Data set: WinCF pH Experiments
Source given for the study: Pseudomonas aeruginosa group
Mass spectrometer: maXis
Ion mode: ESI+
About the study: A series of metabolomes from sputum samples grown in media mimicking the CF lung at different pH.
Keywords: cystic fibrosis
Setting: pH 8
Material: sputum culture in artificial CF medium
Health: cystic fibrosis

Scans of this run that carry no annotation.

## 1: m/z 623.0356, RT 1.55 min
50-100%: 540.008, 623.031. 15-50%: 186.959, 269.932, 300.867, 393.982, 410.874, 416.964, 427.235, 438.870, 469.107, 475.997, 477.989, 512.211, 538.691, 540.994, 543.894, 619.927.

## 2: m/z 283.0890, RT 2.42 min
50-100%: 136.062. 15-50%: 129.098. 0-15%: 123.114, 129.019, 129.064, 136.033, 136.084, 140.082, 151.093, 165.007, 170.068, 176.056, 177.118, 198.994, 199.932, 230.156, 231.071, 238.250.

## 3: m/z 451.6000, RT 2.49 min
50-100%: 112.052, 136.061, 152.056. 15-50%: 131.127, 152.082, 177.118, 213.105, 216.102, 283.098, 365.164, 410.660. 0-15%: 110.073, 142.048, 157.079, 160.081, 300.171, 338.930, 359.176.

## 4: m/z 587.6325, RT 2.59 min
50-100%: 112.051, 136.061, 152.057, 216.089. 15-50%: 113.051, 137.064, 153.056, 161.061, 192.080, 232.079, 394.178, 492.059, 493.074. 0-15%: 233.080, 334.084, 410.005, 412.097, 494.233.

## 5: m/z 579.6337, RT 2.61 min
50-100%: 136.062. 15-50%: 112.051, 152.056, 216.088, 412.035. 0-15%: 95.026, 95.050, 112.069, 113.053, 137.066, 161.059, 187.102, 192.079, 193.081, 390.016, 502.794, 572.706, 577.272.

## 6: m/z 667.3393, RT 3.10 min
50-100%: 230.114. 15-50%: 159.089, 204.159, 222.092, 222.142, 231.104, 231.121, 259.104, 297.156, 325.152, 430.240, 501.511, 505.132. 0-15%: 126.054, 129.096, 171.117, 247.072, 400.186.

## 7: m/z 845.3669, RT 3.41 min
50-100%: 341.147, 635.265. 15-50%: 144.064, 231.173, 343.111, 343.196, 388.228, 405.189, 470.192, 571.298, 579.251, 599.109, 636.262, 637.271, 639.619, 768.307, 777.187, 807.337.

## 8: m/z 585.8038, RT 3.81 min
50-100%: 300.155. 15-50%: 131.959, 201.120, 203.104, 230.150, 253.936, 301.155, 359.145, 415.220, 522.159, 527.674. 0-15%: 133.087, 143.121, 189.088, 247.125, 326.164, 390.043, 542.026.

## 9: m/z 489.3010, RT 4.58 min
50-100%: 470.302, 489.302. 15-50%: 138.126, 154.894, 158.905, 163.036, 233.084, 257.123, 291.120, 311.071, 333.111, 348.196, 351.054, 360.197, 365.000, 374.717, 389.133, 434.032.

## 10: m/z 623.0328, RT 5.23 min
50-100%: 540.004, 623.024. 15-50%: 215.106, 217.090, 279.192, 282.278, 285.075, 293.220, 356.191, 362.279, 369.392, 437.188, 437.485, 498.213, 511.105, 540.068, 540.871, 621.273.

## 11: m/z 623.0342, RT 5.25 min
50-100%: 623.036. 15-50%: 130.137, 209.095, 264.267, 362.256, 414.366, 437.192, 458.005, 487.113, 540.006, 541.010, 575.145. 0-15%: 291.908, 308.231, 310.265, 314.957, 322.227, 477.992.

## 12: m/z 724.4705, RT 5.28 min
50-100%: 437.193. 15-50%: 438.198. 0-15%: 119.054, 122.057, 183.149, 184.073, 239.129, 291.073, 307.195, 307.227, 307.293, 310.265, 316.929, 433.341, 438.903, 439.199, 542.485, 649.100.

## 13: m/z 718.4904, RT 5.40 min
50-100%: 304.285. 15-50%: 305.291, 437.195. 0-15%: 122.057, 168.823, 223.136, 243.883, 249.189, 260.016, 280.871, 288.288, 302.271, 303.232, 306.297, 339.246, 340.262, 439.945, 575.514.

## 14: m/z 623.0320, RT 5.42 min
50-100%: 264.268, 288.291, 540.006, 623.029. 15-50%: 100.018, 129.057, 224.888, 248.982, 282.277, 317.046, 360.277, 367.271, 377.092, 408.038, 477.989, 490.488, 511.127, 520.971.

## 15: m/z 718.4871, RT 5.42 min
50-100%: 304.285. 15-50%: 232.772, 302.264, 304.346, 305.288, 306.300, 438.189. 0-15%: 118.085, 293.346, 301.139, 305.171, 319.202, 339.250, 390.248, 432.146, 439.190, 449.410, 515.302.

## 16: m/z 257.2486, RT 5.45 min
50-100%: 159.067, 172.077. 15-50%: 105.070, 108.958, 118.069, 119.082, 125.002, 129.041, 139.117, 146.061, 147.079, 158.991, 160.073, 168.057, 184.077, 204.029, 216.175, 240.132.

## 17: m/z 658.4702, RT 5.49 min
50-100%: 244.264. 15-50%: 245.269, 437.192. 0-15%: 120.084, 205.129, 225.097, 226.285, 228.110, 228.822, 234.991, 243.127, 246.270, 272.264, 325.174, 393.044, 415.216, 438.189, 522.755.

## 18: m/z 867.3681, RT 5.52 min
50-100%: 453.169. 15-50%: 454.171, 455.170. 0-15%: 135.004, 171.114, 244.277, 317.198, 367.820, 393.182, 419.179, 437.198, 446.007, 518.057, 537.967, 558.345, 565.110, 567.982, 629.221.

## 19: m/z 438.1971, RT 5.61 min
50-100%: 438.197. 15-50%: 303.119. 0-15%: 49.941, 119.091, 131.018, 136.090, 178.060, 232.084, 235.158, 273.094, 273.718, 277.136, 300.267, 304.131, 346.755, 351.144, 362.263, 429.971.

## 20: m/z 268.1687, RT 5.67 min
50-100%: 159.067, 184.075, 210.093, 211.098. 15-50%: 130.064, 172.076, 177.044, 183.069, 185.083, 196.078, 198.091, 212.103, 268.172. 0-15%: 160.038, 186.169, 210.130, 211.151, 213.104.

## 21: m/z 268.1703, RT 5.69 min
50-100%: 159.066, 184.073, 210.091. 15-50%: 160.076, 172.080, 183.067, 185.078, 196.077, 197.084, 198.090, 211.097, 268.167. 0-15%: 110.098, 156.082, 158.058, 173.082, 177.042, 212.100.

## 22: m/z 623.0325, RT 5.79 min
50-100%: 623.033. 15-50%: 127.073, 155.031, 189.997, 211.108, 272.080, 283.205, 322.120, 331.003, 337.113, 354.916, 413.994, 439.216, 455.999, 477.996, 540.003, 548.251, 621.506.

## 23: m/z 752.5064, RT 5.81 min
50-100%: 437.193. 15-50%: 438.196. 0-15%: 123.116, 158.898, 184.072, 289.184, 302.106, 322.727, 322.809, 338.224, 338.667, 341.353, 369.942, 439.203, 457.261, 472.989, 526.899, 633.266.

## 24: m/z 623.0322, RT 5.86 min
50-100%: 540.009, 623.029. 15-50%: 117.065, 143.128, 202.085, 305.067, 305.213, 324.848, 357.166, 360.359, 373.243, 393.963, 425.187, 466.200, 477.982, 540.996, 543.986, 621.451.

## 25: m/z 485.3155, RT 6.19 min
50-100%: 485.314. 0-15%: 98.983, 133.087, 140.075, 155.012, 172.075, 194.123, 200.948, 240.261, 244.184, 244.271, 245.179, 252.267, 313.269, 367.210, 370.260, 371.159, 460.198.

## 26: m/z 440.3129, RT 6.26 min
50-100%: 266.281. 15-50%: 98.984, 267.289, 284.292. 0-15%: 46.973, 99.042, 112.112, 142.940, 171.072, 173.020, 177.120, 184.068, 248.242, 281.188, 288.191, 342.283, 346.178, 392.174.

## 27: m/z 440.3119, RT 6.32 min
50-100%: 266.284. 15-50%: 98.982, 140.066, 242.279, 267.283, 364.256, 390.259. 0-15%: 108.049, 120.106, 129.105, 160.081, 173.072, 239.289, 284.294, 341.277, 355.212, 377.242, 381.389.

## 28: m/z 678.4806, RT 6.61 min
50-100%: 133.084, 184.075. 15-50%: 137.112, 168.067, 212.056, 247.204, 291.227, 321.197, 335.251, 389.274, 400.341, 537.483, 595.975. 0-15%: 177.114, 183.203, 184.046, 242.123, 441.322.

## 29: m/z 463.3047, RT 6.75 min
50-100%: 463.304. 0-15%: 110.094, 127.035, 136.081, 139.065, 155.068, 166.114, 177.136, 180.910, 198.084, 200.126, 208.140, 244.206, 279.132, 319.244, 380.116, 391.356, 405.234.

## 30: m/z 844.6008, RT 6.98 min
50-100%: 184.073, 546.353. 15-50%: 104.106, 547.356. 0-15%: 174.897, 185.076, 217.035, 258.142, 392.292, 397.372, 430.210, 487.252, 490.325, 548.370, 562.307, 585.040, 785.639, 804.556.

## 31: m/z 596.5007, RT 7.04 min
50-100%: 270.316. 15-50%: 119.085, 184.076, 321.252. 0-15%: 103.038, 104.106, 144.072, 163.077, 242.182, 253.250, 271.323, 297.243, 299.257, 301.134, 314.341, 335.223, 367.237, 488.373.

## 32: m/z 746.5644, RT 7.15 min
50-100%: 133.085, 184.073. 15-50%: 177.113, 271.263, 315.289, 603.541. 0-15%: 111.114, 117.088, 164.006, 164.918, 185.076, 221.135, 325.063, 397.288, 547.341, 605.550, 729.548, 746.558.

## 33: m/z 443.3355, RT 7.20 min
50-100%: 443.336. 15-50%: 270.317. 0-15%: 117.072, 128.144, 143.033, 147.053, 150.071, 181.095, 197.193, 202.097, 214.041, 230.183, 240.268, 259.117, 321.347, 348.697, 358.238, 441.301.

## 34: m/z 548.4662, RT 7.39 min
50-100%: 219.175, 270.280, 548.465. 15-50%: 271.281. 0-15%: 119.083, 133.068, 140.143, 143.076, 220.181, 271.339, 274.768, 289.271, 295.143, 298.046, 327.306, 362.422, 417.800, 530.830.

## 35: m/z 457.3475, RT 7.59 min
50-100%: 457.350. 0-15%: 98.987, 125.062, 145.087, 154.941, 175.144, 180.958, 181.081, 196.064, 205.944, 294.314, 331.213, 331.253, 384.352, 393.324, 405.317, 409.340, 409.372.

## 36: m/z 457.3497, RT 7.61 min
50-100%: 457.349. 0-15%: 98.055, 105.072, 112.086, 155.012, 162.948, 168.081, 182.094, 189.027, 190.235, 261.152, 307.032, 345.985, 367.187, 382.348, 392.325, 420.160, 439.745.

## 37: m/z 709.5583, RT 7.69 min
50-100%: 353.267, 379.282. 15-50%: 184.075, 351.250, 378.335, 380.286. 0-15%: 185.079, 207.109, 253.139, 285.914, 338.799, 354.272, 377.307, 379.332, 381.291, 427.247, 565.524, 566.534.

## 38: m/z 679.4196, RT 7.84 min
50-100%: 679.421. 0-15%: 133.090, 140.105, 184.073, 185.072, 227.025, 268.127, 280.276, 321.249, 323.185, 325.212, 409.252, 472.247, 529.305, 535.476, 599.436, 637.973, 677.396.

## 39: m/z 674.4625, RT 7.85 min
50-100%: 267.123, 323.186, 433.181. 15-50%: 109.099, 184.072, 268.127, 311.260, 312.252, 324.194, 325.187, 379.247, 393.869, 415.176, 434.191, 471.238, 489.242, 490.253, 527.297.

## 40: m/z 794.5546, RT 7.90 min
50-100%: 184.073. 15-50%: 191.815, 353.185, 366.126, 495.401, 535.435, 606.551, 617.516, 635.498, 635.534, 773.457. 0-15%: 146.165, 179.078, 353.248, 522.292, 536.449, 605.547, 635.585.

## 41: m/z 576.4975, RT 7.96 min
50-100%: 298.312, 576.497. 15-50%: 139.062, 192.961, 219.176, 283.157, 408.410. 0-15%: 164.922, 256.961, 267.222, 283.285, 302.278, 306.211, 316.326, 338.337, 392.354, 397.291, 574.261.

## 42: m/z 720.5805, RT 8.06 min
50-100%: 184.073. 15-50%: 577.523. 0-15%: 164.919, 165.088, 185.077, 201.128, 258.282, 359.212, 368.147, 443.366, 537.493, 559.539, 575.495, 576.486, 577.955, 578.528, 607.472, 676.084.

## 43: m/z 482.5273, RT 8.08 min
50-100%: 482.525. 15-50%: 111.122, 258.276. 0-15%: 98.985, 113.099, 141.100, 215.129, 225.192, 226.251, 254.282, 281.134, 282.318, 305.258, 325.202, 341.315, 414.406, 452.491, 464.524.

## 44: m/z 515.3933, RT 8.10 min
50-100%: 515.393. 0-15%: 149.133, 155.013, 175.089, 223.139, 227.165, 259.187, 265.180, 276.303, 293.206, 296.172, 358.264, 360.355, 378.881, 403.225, 495.545, 506.374, 513.559.

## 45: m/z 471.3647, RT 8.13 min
50-100%: 471.364. 0-15%: 107.085, 121.117, 126.102, 129.136, 172.072, 180.141, 200.090, 213.003, 229.045, 235.259, 257.216, 300.157, 313.223, 362.176, 423.250, 468.478, 469.468.

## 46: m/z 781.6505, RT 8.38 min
50-100%: 423.344. 15-50%: 184.073, 424.348. 0-15%: 91.978, 146.980, 185.074, 381.299, 382.303, 425.356, 721.484, 723.501.

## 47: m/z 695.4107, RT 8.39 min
50-100%: 204.087. 15-50%: 138.053, 144.062, 168.062, 184.074, 186.079, 205.096, 335.181, 335.253, 366.140, 366.175, 381.297, 382.299, 423.354, 512.198, 513.219, 519.503, 536.511.

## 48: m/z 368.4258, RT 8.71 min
50-100%: 368.424. 15-50%: 121.102, 322.357. 0-15%: 95.091, 116.110, 119.081, 120.039, 123.114, 124.086, 130.119, 151.118, 172.075, 184.074, 201.092, 308.344, 320.308, 338.957, 352.409.

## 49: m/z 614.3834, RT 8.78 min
50-100%: 138.055, 168.066, 204.087, 264.269, 520.508. 15-50%: 144.069, 186.076, 205.091, 265.273, 366.139, 367.147, 503.502. 0-15%: 75.927, 126.055, 169.066, 368.136, 504.509, 521.514.

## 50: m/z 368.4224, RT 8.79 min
50-100%: 368.425. 0-15%: 110.107, 113.093, 114.054, 132.987, 135.115, 147.113, 149.133, 183.093, 183.136, 185.143, 207.121, 209.781, 322.259, 324.331, 325.335, 329.371, 348.233.

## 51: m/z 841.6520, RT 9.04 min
50-100%: 184.074. 15-50%: 413.266, 414.264, 451.377. 0-15%: 119.048, 185.077, 207.999, 384.828, 385.179, 413.324, 413.341, 415.278, 454.375, 509.370, 510.543, 578.509, 578.557, 780.338.

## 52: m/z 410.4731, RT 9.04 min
50-100%: 410.471. 15-50%: 109.101, 184.073. 0-15%: 93.068, 95.092, 107.082, 111.129, 119.080, 125.091, 135.113, 185.078, 186.220, 189.014, 242.279, 264.261, 265.270, 321.236, 408.352.

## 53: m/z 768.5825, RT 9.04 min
50-100%: 184.074. 0-15%: 120.968, 125.000, 145.999, 164.007, 168.818, 185.076, 186.074, 204.095, 213.166, 313.275, 359.104, 413.268, 625.504, 627.531, 629.546, 764.620, 766.539.

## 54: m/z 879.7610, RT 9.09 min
50-100%: 451.375. 15-50%: 452.379. 0-15%: 184.072, 241.165, 281.171, 290.121, 449.330, 450.392, 451.434, 452.213, 452.445, 453.386, 454.514, 538.511, 556.530, 576.504, 599.514, 601.560.

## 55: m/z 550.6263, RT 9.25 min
50-100%: 284.294, 550.625. 15-50%: 509.316. 0-15%: 124.088, 149.019, 165.915, 213.105, 240.101, 254.253, 254.285, 266.260, 282.311, 283.258, 301.149, 305.202, 321.243, 329.208, 430.321.

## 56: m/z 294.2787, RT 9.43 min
50-100%: 294.276. 15-50%: 124.073, 212.232. 0-15%: 105.070, 110.060, 121.095, 125.076, 133.103, 141.109, 148.127, 168.021, 171.080, 179.102, 218.105, 218.763, 252.782, 255.158, 264.216.

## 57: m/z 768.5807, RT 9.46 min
50-100%: 184.073. 0-15%: 69.954, 144.141, 164.008, 185.076, 186.075, 204.185, 348.249, 390.315, 419.346, 454.500, 455.507, 605.614, 625.521, 626.526, 627.532, 629.579, 712.516.

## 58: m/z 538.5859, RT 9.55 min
50-100%: 254.284, 536.577, 538.592. 15-50%: 98.985, 140.136, 156.171, 250.257, 255.287, 263.222, 264.269, 282.277, 282.315, 284.297, 382.415, 407.003, 422.438, 493.547, 497.284.

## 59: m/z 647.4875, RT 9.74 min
50-100%: 647.486. 15-50%: 166.098, 264.273, 644.586, 645.591. 0-15%: 124.113, 127.062, 165.111, 168.106, 173.114, 198.961, 274.193, 335.221, 357.208, 408.789, 560.302, 644.656, 645.493.

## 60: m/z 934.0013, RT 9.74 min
50-100%: 454.498. 15-50%: 455.499, 456.501, 522.596. 0-15%: 215.141, 242.114, 270.309, 304.991, 393.230, 394.354, 450.220, 451.267, 451.312, 455.279, 458.210, 523.601, 575.493, 707.431.
